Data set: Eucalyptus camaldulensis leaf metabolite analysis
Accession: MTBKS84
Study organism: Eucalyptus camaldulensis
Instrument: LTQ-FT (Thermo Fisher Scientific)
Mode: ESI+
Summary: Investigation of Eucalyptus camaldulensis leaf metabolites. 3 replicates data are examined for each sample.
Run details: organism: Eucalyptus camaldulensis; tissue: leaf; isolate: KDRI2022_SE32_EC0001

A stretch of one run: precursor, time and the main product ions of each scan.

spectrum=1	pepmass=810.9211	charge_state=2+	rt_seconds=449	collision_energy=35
M/Z	intensity
666.1026	24
680.0789	82
722.3954	13
736.3683	100
737.0036	75
788.1275	34
793.1888	13
1065.4563	13
1164.5203	29
1165.5413	16

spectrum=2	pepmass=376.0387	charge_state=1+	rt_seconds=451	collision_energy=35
M/Z	intensity
307.9616	100

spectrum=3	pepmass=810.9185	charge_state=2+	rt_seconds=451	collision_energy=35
M/Z	intensity
665.8602	13
680.0832	82
722.6341	22
736.3721	100
736.9987	75
787.8540	17
788.5295	16
793.1581	12
1164.4983	26
1165.5632	15

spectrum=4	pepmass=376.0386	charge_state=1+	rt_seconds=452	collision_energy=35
M/Z	intensity
308.0018	100

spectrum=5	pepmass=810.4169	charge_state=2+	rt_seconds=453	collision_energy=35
M/Z	intensity
666.0919	13
679.7906	32
680.4595	25
722.6606	13
736.5935	100
788.0744	18
1065.5056	7
1164.5265	18
1165.5820	9
1221.5758	7

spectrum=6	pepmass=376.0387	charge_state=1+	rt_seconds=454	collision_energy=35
M/Z	intensity
307.9360	100

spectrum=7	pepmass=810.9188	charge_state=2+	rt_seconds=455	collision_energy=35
M/Z	intensity
666.1094	13
680.0645	52
722.6342	16
736.6013	100
737.4533	8
788.1026	20
793.1763	8
1065.4871	9
1164.5352	16
1165.5391	9

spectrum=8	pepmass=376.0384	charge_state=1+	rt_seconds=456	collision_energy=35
M/Z	intensity
307.9623	100

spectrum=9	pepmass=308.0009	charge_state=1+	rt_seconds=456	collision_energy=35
M/Z	intensity
162.0873	5
175.0408	8
179.0551	18
201.9836	28
208.0792	7
209.1310	9
244.0439	86
245.0653	11
265.9330	52
280.0045	100

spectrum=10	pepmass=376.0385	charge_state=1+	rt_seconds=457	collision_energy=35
M/Z	intensity
307.9851	100

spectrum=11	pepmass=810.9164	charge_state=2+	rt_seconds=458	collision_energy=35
M/Z	intensity
665.8382	8
680.0598	49
722.4324	8
736.6396	100
788.0912	19
793.1677	8
1065.4938	8
1164.5059	16
1165.5679	9
1221.5197	7

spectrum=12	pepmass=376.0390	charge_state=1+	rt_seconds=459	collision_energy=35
M/Z	intensity
307.9723	100
